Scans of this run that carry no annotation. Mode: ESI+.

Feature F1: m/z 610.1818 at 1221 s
[147.066, 6], [149.045, 14], [221.084, 33], [239.095, 9], [266.999, 13], [281.051, 22], [285.010, 20], [299.062, 13], [344.977, 3], [355.070, 100], [400.985, 16], [415.037, 12], [418.994, 5], [489.055, 3]

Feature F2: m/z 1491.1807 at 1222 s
[713.601, 3], [731.511, 58], [745.530, 4], [760.493, 85], [774.524, 8], [943.510, 100], [944.153, 2]

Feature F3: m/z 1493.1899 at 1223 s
[731.546, 36], [732.567, 47], [733.547, 28], [745.673, 3], [746.628, 4], [760.575, 51], [761.577, 92], [762.558, 51], [774.650, 6], [775.566, 9], [776.612, 4], [943.670, 47], [944.612, 100], [945.577, 74]

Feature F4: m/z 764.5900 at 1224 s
[125.000, 5], [184.073, 100], [185.077, 44], [186.078, 48], [187.081, 11]

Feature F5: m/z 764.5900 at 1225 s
[183.992, 100], [184.998, 59], [185.961, 55], [186.996, 16], [187.967, 3], [498.294, 2], [623.635, 2], [705.537, 3], [735.569, 3]

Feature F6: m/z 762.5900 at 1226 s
[184.040, 100], [185.032, 31], [186.022, 11]

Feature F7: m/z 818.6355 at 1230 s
[184.076, 18], [552.303, 3], [633.536, 22], [677.466, 25], [759.677, 14], [760.591, 100]

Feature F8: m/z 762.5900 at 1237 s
[183.976, 100], [185.012, 29], [185.950, 11], [378.225, 7], [385.159, 4]

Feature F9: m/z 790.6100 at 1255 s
[120.966, 2], [125.000, 4], [164.008, 3], [184.073, 100], [185.077, 41], [186.078, 41], [187.081, 9], [627.535, 2], [649.518, 9]

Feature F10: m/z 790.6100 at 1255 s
[183.994, 100], [185.023, 43], [186.023, 42], [187.074, 9], [527.356, 3], [649.467, 69], [667.513, 5], [731.386, 2], [747.401, 70]

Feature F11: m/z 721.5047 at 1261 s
[184.140, 23], [280.279, 72], [359.431, 17], [579.672, 18], [580.529, 100], [596.631, 56], [597.521, 67], [605.216, 31], [661.544, 40], [662.651, 38], [663.603, 15], [677.219, 14], [703.116, 39], [704.545, 52]

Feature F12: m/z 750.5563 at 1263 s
[183.998, 7], [185.040, 3], [361.251, 4], [364.266, 4], [387.252, 4], [390.302, 17], [392.265, 5], [496.396, 4], [604.623, 4], [609.548, 6], [625.420, 62], [626.442, 100], [663.426, 20], [732.581, 3]

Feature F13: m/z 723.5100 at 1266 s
[429.334, 5], [577.627, 5], [597.701, 4], [598.556, 13], [599.584, 100], [603.731, 4], [607.993, 4], [625.504, 37], [630.409, 4], [663.399, 15], [664.476, 39], [665.538, 4], [705.581, 10], [706.421, 6]

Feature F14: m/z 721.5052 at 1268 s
[121.155, 2], [124.999, 3], [146.961, 2], [181.149, 2], [184.073, 100], [185.077, 28], [186.078, 17], [306.817, 2], [478.035, 2], [572.536, 2], [719.656, 2]

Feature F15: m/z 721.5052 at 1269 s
[183.900, 100], [184.987, 24], [185.999, 15], [399.065, 5], [479.272, 6], [480.271, 4], [481.334, 4], [575.709, 3], [580.531, 4], [596.505, 5], [597.578, 7], [654.060, 8], [703.383, 4], [704.671, 6]

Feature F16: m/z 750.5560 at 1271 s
[184.027, 60], [185.037, 14], [361.281, 7], [364.297, 10], [390.328, 100], [392.391, 7], [603.577, 21], [607.423, 7], [609.484, 16], [625.844, 16], [626.606, 58], [663.380, 20], [707.532, 32], [732.541, 11]

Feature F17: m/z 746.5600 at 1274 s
[184.023, 52], [184.999, 8], [603.500, 9], [604.622, 19], [605.509, 100], [606.148, 2], [728.568, 4]

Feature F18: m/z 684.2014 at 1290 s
[149.045, 29], [207.032, 11], [221.084, 42], [225.043, 24], [239.095, 13], [266.999, 11], [281.051, 18], [285.010, 18], [299.061, 12], [341.017, 100], [355.070, 57], [359.028, 61], [400.984, 17], [429.088, 28]

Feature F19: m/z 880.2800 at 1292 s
[163.060, 4], [207.068, 2], [223.064, 5], [237.079, 100], [238.080, 25], [239.075, 22], [311.098, 6], [313.096, 2]

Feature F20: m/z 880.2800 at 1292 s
[237.025, 16], [237.998, 5], [238.987, 3], [311.080, 2], [609.149, 5], [829.670, 3], [830.516, 19], [831.151, 100]

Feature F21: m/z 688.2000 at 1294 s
[149.045, 37], [221.084, 38], [223.080, 36], [341.017, 32], [342.018, 30], [343.016, 100], [344.015, 39], [345.013, 42], [357.068, 63], [359.035, 26], [359.060, 28], [361.026, 70], [362.027, 35], [431.088, 30]

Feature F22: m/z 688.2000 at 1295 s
[342.094, 9], [342.997, 14], [343.985, 7], [345.048, 6], [355.062, 9], [356.145, 10], [357.075, 28], [358.048, 13], [359.002, 13], [429.189, 16], [430.048, 27], [431.047, 100], [432.035, 66], [433.019, 99]

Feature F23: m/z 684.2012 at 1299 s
[147.066, 9], [149.045, 26], [207.032, 11], [221.084, 44], [225.043, 25], [239.095, 12], [281.051, 19], [285.010, 18], [299.061, 13], [341.017, 100], [355.070, 51], [359.028, 61], [400.984, 15], [429.088, 28]

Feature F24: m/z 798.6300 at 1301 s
[184.021, 100], [185.018, 21], [186.097, 5]

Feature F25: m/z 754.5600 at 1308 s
[295.243, 2], [361.196, 16], [362.197, 27], [363.211, 17], [392.210, 68], [393.192, 100], [394.183, 54], [613.481, 3], [735.520, 4], [736.464, 27]

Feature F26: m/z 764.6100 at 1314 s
[184.033, 100], [185.030, 29], [186.041, 10]

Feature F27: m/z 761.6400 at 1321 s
[184.003, 100], [185.019, 29], [185.996, 11], [743.518, 21]

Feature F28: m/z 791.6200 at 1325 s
[125.000, 4], [184.073, 100], [185.077, 31], [186.077, 21]

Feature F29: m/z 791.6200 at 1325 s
[183.985, 100], [184.999, 39], [186.013, 23], [187.122, 2], [762.147, 19], [770.189, 2]

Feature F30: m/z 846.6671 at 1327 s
[661.537, 48], [663.532, 3], [787.482, 42], [788.548, 100], [816.387, 4], [828.710, 3]

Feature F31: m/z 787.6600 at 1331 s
[183.994, 100], [184.967, 19], [185.994, 9], [768.965, 3], [769.681, 20]

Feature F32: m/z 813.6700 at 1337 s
[184.019, 100], [184.990, 29], [186.032, 9], [753.631, 3], [794.618, 6], [795.693, 17]

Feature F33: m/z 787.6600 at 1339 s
[184.055, 100], [185.033, 22], [186.061, 9], [768.780, 2], [769.652, 22]

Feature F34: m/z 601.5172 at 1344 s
[245.222, 18], [263.221, 30], [265.249, 31], [319.258, 42], [321.268, 10], [337.246, 13], [339.291, 36], [489.414, 9], [503.415, 10], [509.453, 37], [527.447, 83], [545.456, 100], [583.477, 31], [601.512, 56]

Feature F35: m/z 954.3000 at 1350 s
[237.070, 15], [238.120, 3], [239.039, 3], [609.230, 2], [681.150, 2], [683.154, 6], [903.379, 3], [904.584, 25], [905.208, 100]

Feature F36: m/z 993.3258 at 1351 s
[591.704, 19], [735.866, 41], [755.869, 20], [783.686, 20], [803.638, 28], [807.724, 21], [809.623, 22], [932.865, 25], [933.802, 32], [949.452, 24], [955.644, 26], [975.152, 57], [975.852, 58], [976.794, 100]

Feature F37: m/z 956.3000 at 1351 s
[163.060, 5], [207.068, 3], [223.064, 6], [237.079, 100], [238.080, 43], [239.076, 46], [240.077, 9], [241.074, 3], [311.098, 4], [312.100, 3], [313.096, 4]

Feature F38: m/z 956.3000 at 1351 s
[237.055, 9], [238.092, 3], [239.065, 6], [683.218, 3], [684.185, 3], [685.125, 4], [703.432, 8], [905.161, 2], [906.502, 21], [907.232, 100]

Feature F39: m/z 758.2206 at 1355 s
[147.066, 19], [149.045, 59], [184.073, 20], [221.084, 49], [225.043, 26], [281.051, 100], [299.061, 58], [326.966, 15], [341.017, 72], [344.976, 16], [355.070, 40], [359.028, 45], [415.037, 51], [429.088, 13]

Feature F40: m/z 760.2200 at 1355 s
[149.045, 35], [184.073, 100], [221.084, 28], [281.051, 59], [282.051, 20], [283.048, 24], [299.062, 32], [341.017, 28], [343.015, 23], [355.070, 21], [357.067, 19], [359.029, 18], [415.037, 20], [417.035, 30]

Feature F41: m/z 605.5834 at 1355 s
[299.232, 79], [300.271, 4], [345.364, 4], [346.312, 71], [569.547, 6], [570.512, 90], [588.460, 100]

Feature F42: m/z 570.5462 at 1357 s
[121.036, 3], [123.051, 5], [135.074, 10], [137.021, 5], [149.131, 6], [158.138, 3], [207.100, 5], [225.196, 48], [254.322, 27], [272.311, 100], [299.317, 42], [328.376, 19], [496.520, 10], [553.540, 3]

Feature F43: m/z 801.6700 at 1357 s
[183.997, 100], [184.990, 29], [186.023, 9], [782.624, 5], [783.622, 26]

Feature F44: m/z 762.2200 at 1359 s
[184.040, 46], [281.030, 23], [282.058, 15], [283.032, 29], [284.032, 11], [343.094, 6], [431.067, 14], [432.123, 9], [433.099, 10], [504.113, 7], [505.052, 26], [506.044, 16], [507.096, 27], [638.554, 100]

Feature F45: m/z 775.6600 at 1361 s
[184.020, 100], [185.000, 26], [186.009, 11], [651.537, 3], [756.633, 3], [757.591, 19]

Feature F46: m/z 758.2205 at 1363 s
[147.065, 18], [149.045, 57], [184.073, 66], [221.084, 49], [225.043, 26], [281.051, 100], [299.061, 59], [326.966, 14], [341.017, 68], [344.976, 15], [355.070, 39], [359.029, 44], [415.036, 51], [429.089, 14]

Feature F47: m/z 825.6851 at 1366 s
[184.030, 100], [642.550, 3], [765.789, 5], [766.574, 26], [796.406, 4], [807.653, 24]

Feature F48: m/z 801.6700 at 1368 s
[184.008, 100], [184.992, 20], [186.022, 5], [782.614, 12], [783.628, 14]

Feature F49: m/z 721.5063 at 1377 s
[184.064, 7], [597.523, 8], [623.457, 6], [647.306, 8], [661.456, 24], [662.395, 8], [663.512, 6], [665.428, 7], [675.502, 7], [686.529, 12], [702.669, 11], [703.616, 42], [704.469, 11], [721.497, 100]

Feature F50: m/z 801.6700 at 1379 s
[183.981, 100], [185.003, 16], [185.971, 4], [782.603, 7], [783.626, 14]

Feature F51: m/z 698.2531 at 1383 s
[147.066, 16], [149.045, 45], [167.055, 5], [207.032, 24], [209.012, 5], [221.084, 100], [225.043, 57], [239.095, 27], [281.051, 43], [295.103, 27], [299.061, 24], [313.113, 2], [355.070, 8], [369.122, 10]

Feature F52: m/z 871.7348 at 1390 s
[268.162, 19], [269.205, 12], [632.338, 11], [674.077, 12], [688.570, 76], [689.584, 14], [705.605, 12], [787.658, 42], [809.722, 9], [811.751, 10], [812.600, 58], [813.534, 100], [835.548, 12], [853.799, 32]

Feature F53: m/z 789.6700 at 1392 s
[183.993, 100], [184.977, 22], [186.000, 5], [770.578, 9], [771.608, 14]

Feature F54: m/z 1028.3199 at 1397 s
[163.060, 4], [207.069, 5], [221.084, 3], [223.063, 6], [225.044, 3], [237.079, 100], [238.080, 24], [239.075, 16], [254.829, 3], [311.097, 4], [462.922, 2], [599.921, 2], [861.483, 3], [1021.069, 2]

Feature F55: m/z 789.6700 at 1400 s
[184.065, 100], [185.058, 22], [186.129, 6], [770.664, 4], [771.734, 20]

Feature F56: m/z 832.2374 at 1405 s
[147.065, 10], [149.045, 28], [221.084, 49], [225.043, 15], [239.095, 13], [266.999, 11], [281.051, 49], [285.009, 18], [299.061, 30], [341.017, 27], [355.069, 100], [359.028, 16], [400.983, 15], [415.036, 25]

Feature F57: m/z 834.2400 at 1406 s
[149.045, 28], [221.084, 50], [222.084, 13], [225.043, 15], [281.051, 44], [282.051, 14], [283.048, 14], [299.062, 24], [341.017, 15], [355.070, 100], [356.070, 52], [357.067, 71], [415.037, 20], [417.035, 17]

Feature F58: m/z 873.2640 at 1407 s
[309.280, 4], [310.242, 5], [689.664, 12], [757.964, 5], [811.737, 7], [813.474, 100], [814.574, 23], [829.718, 5], [835.538, 17], [836.730, 7], [843.528, 27], [854.629, 15], [855.585, 13], [856.577, 5]

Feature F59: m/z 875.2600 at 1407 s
[146.982, 10], [184.073, 100], [205.838, 6], [266.043, 7], [298.800, 7], [521.605, 8], [612.598, 7], [630.622, 10], [652.601, 17], [692.531, 9], [776.597, 14], [808.895, 7], [815.586, 15], [816.613, 10]

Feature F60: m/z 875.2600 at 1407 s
[184.052, 5], [639.424, 8], [691.751, 11], [692.548, 7], [815.517, 100], [816.488, 76], [819.573, 4], [832.525, 5], [833.159, 12], [835.536, 61], [836.620, 32], [845.108, 16], [856.528, 9], [857.771, 6]

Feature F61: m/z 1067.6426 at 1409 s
[843.394, 4], [899.456, 21], [900.459, 4], [955.518, 100], [956.520, 19], [1011.581, 12], [1012.586, 3]

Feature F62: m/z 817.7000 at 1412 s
[184.013, 100], [185.021, 27], [186.014, 10], [788.644, 2], [799.667, 14]

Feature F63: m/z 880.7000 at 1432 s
[184.019, 100], [185.008, 22], [186.088, 7], [593.444, 4], [594.492, 2], [697.735, 3], [820.732, 5], [821.625, 6]

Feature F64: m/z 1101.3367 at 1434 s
[163.060, 3], [223.063, 7], [237.079, 100], [238.080, 33], [239.076, 22], [311.097, 7], [358.396, 3], [475.674, 3], [520.708, 2], [527.221, 3], [530.756, 3], [841.464, 3], [878.551, 3], [1040.391, 3]

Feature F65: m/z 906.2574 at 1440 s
[149.045, 43], [184.073, 95], [221.084, 71], [225.043, 40], [239.095, 19], [281.051, 58], [285.010, 25], [299.061, 32], [341.017, 89], [355.070, 100], [359.029, 52], [400.984, 21], [415.037, 17], [429.088, 32]

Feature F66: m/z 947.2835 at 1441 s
[396.426, 33], [519.136, 26], [730.409, 35], [800.664, 25], [811.149, 31], [842.752, 29], [861.697, 44], [886.834, 65], [888.765, 32], [890.066, 33], [911.523, 60], [917.404, 56], [928.806, 63], [929.730, 100]

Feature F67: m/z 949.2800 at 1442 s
[297.221, 53], [309.377, 74], [385.169, 89], [549.753, 79], [598.534, 57], [630.072, 88], [745.403, 52], [755.939, 56], [831.571, 48], [850.868, 53], [876.530, 60], [911.742, 72], [931.676, 95], [932.665, 100]

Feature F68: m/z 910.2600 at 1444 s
[340.952, 17], [342.040, 14], [342.949, 20], [355.009, 27], [356.099, 30], [356.988, 36], [358.007, 12], [429.075, 40], [430.018, 39], [431.006, 100], [431.998, 38], [433.000, 44], [825.634, 21], [892.950, 13]

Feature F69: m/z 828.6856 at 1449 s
[183.987, 100], [566.430, 2], [576.322, 3], [768.655, 3], [769.540, 6], [798.804, 11], [799.584, 5], [810.683, 7]

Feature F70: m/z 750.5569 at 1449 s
[361.425, 6], [418.438, 11], [427.434, 58], [584.256, 12], [626.550, 100], [652.625, 9], [662.584, 6], [663.496, 17], [690.494, 9], [692.593, 12], [715.757, 8], [732.491, 32], [733.479, 12], [741.693, 18]

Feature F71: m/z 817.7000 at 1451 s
[184.048, 100], [185.058, 28], [186.079, 10], [799.659, 30]

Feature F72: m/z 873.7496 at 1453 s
[534.219, 29], [535.253, 22], [593.376, 15], [594.260, 53], [595.299, 48], [599.586, 21], [635.304, 24], [689.844, 14], [690.541, 24], [815.568, 45], [837.614, 24], [844.650, 16], [855.042, 20], [855.810, 100]

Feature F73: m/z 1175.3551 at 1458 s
[111.002, 4], [209.992, 4], [223.064, 12], [237.079, 100], [238.080, 26], [292.245, 5], [298.059, 4], [318.261, 4], [370.313, 4], [486.439, 5], [599.052, 5]

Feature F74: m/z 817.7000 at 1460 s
[184.026, 100], [185.009, 31], [186.017, 9], [799.604, 31]

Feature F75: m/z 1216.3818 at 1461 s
[365.341, 35], [677.453, 27], [854.693, 23], [937.594, 20], [974.821, 42], [1056.990, 29], [1081.550, 27], [1143.141, 48], [1156.194, 29], [1157.077, 47], [1176.884, 42], [1181.612, 25], [1199.272, 100], [1199.999, 40]

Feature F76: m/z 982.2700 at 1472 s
[149.045, 84], [221.084, 100], [225.043, 60], [281.051, 96], [282.052, 35], [283.049, 30], [285.008, 30], [299.061, 53], [341.017, 82], [342.019, 31], [343.015, 46], [355.070, 68], [356.070, 33], [359.028, 53]

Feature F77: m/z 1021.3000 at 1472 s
[540.219, 52], [830.511, 39], [832.621, 50], [839.712, 41], [851.438, 84], [879.818, 48], [936.643, 70], [952.972, 87], [960.701, 100], [961.812, 67], [976.273, 38], [1002.861, 93], [1003.834, 84], [1018.963, 40]

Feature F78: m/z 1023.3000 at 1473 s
[503.357, 35], [557.422, 38], [698.954, 60], [834.953, 47], [851.655, 51], [853.814, 47], [880.117, 79], [887.457, 33], [921.719, 47], [962.946, 63], [964.205, 74], [978.576, 36], [1004.830, 74], [1006.200, 100]

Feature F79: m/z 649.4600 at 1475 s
[347.170, 4], [348.091, 6], [349.094, 5], [385.185, 5], [386.200, 10], [387.159, 8], [441.186, 28], [442.216, 100], [443.215, 95], [444.239, 6], [537.335, 5], [592.355, 17], [593.332, 62], [631.529, 22]

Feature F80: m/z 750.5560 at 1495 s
[364.312, 6], [390.314, 12], [626.525, 21], [663.415, 14], [664.795, 7], [672.689, 7], [689.862, 8], [690.615, 17], [692.570, 7], [715.621, 18], [731.596, 8], [732.620, 31], [733.550, 20], [750.555, 100]

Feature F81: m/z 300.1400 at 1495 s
[93.102, 5], [127.997, 12], [146.080, 6], [165.099, 6], [168.118, 7], [176.166, 6], [186.113, 5], [216.944, 17], [241.114, 11], [254.279, 22], [270.271, 4], [272.216, 25], [282.259, 100], [283.124, 74]

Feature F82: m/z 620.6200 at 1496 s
[250.253, 13], [251.256, 17], [252.271, 7], [253.272, 12], [264.268, 74], [265.272, 100], [266.275, 22], [268.263, 4], [269.266, 5], [282.279, 23], [283.282, 25], [284.286, 4], [354.373, 9], [602.621, 22]

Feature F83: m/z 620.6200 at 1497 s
[250.206, 7], [251.173, 7], [252.164, 3], [264.176, 32], [265.184, 43], [266.189, 19], [282.176, 4], [283.205, 5], [354.325, 4], [355.285, 4], [589.589, 5], [590.528, 14], [601.637, 33], [602.538, 100]

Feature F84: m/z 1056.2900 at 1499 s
[147.065, 26], [149.045, 85], [207.033, 27], [221.084, 100], [225.043, 62], [281.051, 88], [282.052, 30], [285.009, 33], [299.062, 47], [341.017, 55], [355.069, 78], [356.071, 39], [357.067, 29], [359.028, 38]

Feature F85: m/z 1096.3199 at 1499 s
[530.503, 11], [558.538, 12], [814.438, 28], [841.304, 16], [965.753, 15], [982.665, 36], [1036.026, 24], [1037.590, 12], [1042.140, 17], [1049.971, 19], [1053.759, 20], [1064.637, 15], [1077.848, 100], [1078.847, 25]

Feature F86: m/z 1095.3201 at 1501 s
[785.578, 32], [786.634, 29], [813.620, 100], [814.698, 46], [925.882, 26], [1032.207, 21], [1034.815, 28], [1035.910, 86], [1037.970, 29], [1046.754, 26], [1058.891, 37], [1074.831, 41], [1077.423, 100], [1078.120, 29]

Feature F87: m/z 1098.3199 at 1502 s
[377.356, 14], [606.474, 12], [878.657, 12], [909.741, 18], [925.893, 13], [928.548, 14], [1007.864, 13], [1012.632, 12], [1013.790, 30], [1037.916, 48], [1038.862, 33], [1074.807, 15], [1080.080, 100], [1081.010, 28]

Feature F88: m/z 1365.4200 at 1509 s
[1039.721, 41], [1075.518, 25], [1145.280, 28], [1190.804, 30], [1251.957, 40], [1262.399, 24], [1279.756, 27], [1302.873, 20], [1306.231, 39], [1322.633, 25], [1335.984, 23], [1346.916, 100], [1347.709, 68], [1348.364, 47]

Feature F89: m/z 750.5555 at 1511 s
[364.289, 15], [432.344, 17], [433.391, 37], [626.594, 99], [632.681, 16], [663.366, 48], [687.418, 14], [689.867, 19], [690.589, 28], [692.451, 17], [715.576, 46], [731.653, 24], [732.522, 100], [733.529, 67]

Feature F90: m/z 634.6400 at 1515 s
[252.269, 10], [253.272, 12], [254.275, 3], [264.269, 72], [265.272, 100], [266.274, 28], [282.279, 16], [283.282, 22], [284.285, 7], [368.389, 8], [369.392, 3], [616.636, 15], [634.644, 5]

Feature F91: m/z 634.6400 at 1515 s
[264.230, 34], [265.223, 44], [266.207, 23], [282.213, 4], [283.219, 4], [284.246, 2], [368.358, 3], [369.344, 4], [603.615, 4], [604.580, 14], [614.583, 2], [615.778, 24], [616.580, 100]

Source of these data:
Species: Homo sapiens
Mass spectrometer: LTQ Velos ETD
Study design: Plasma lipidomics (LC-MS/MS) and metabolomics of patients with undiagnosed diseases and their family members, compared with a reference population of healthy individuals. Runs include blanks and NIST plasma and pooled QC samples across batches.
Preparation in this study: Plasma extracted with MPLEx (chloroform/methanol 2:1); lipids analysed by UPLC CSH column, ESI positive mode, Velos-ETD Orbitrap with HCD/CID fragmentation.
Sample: clinical group: undiagnosed disease network participant (proband or relative); method: LC-MS/MS lipidomics, positive mode; material: blood plasma
Project: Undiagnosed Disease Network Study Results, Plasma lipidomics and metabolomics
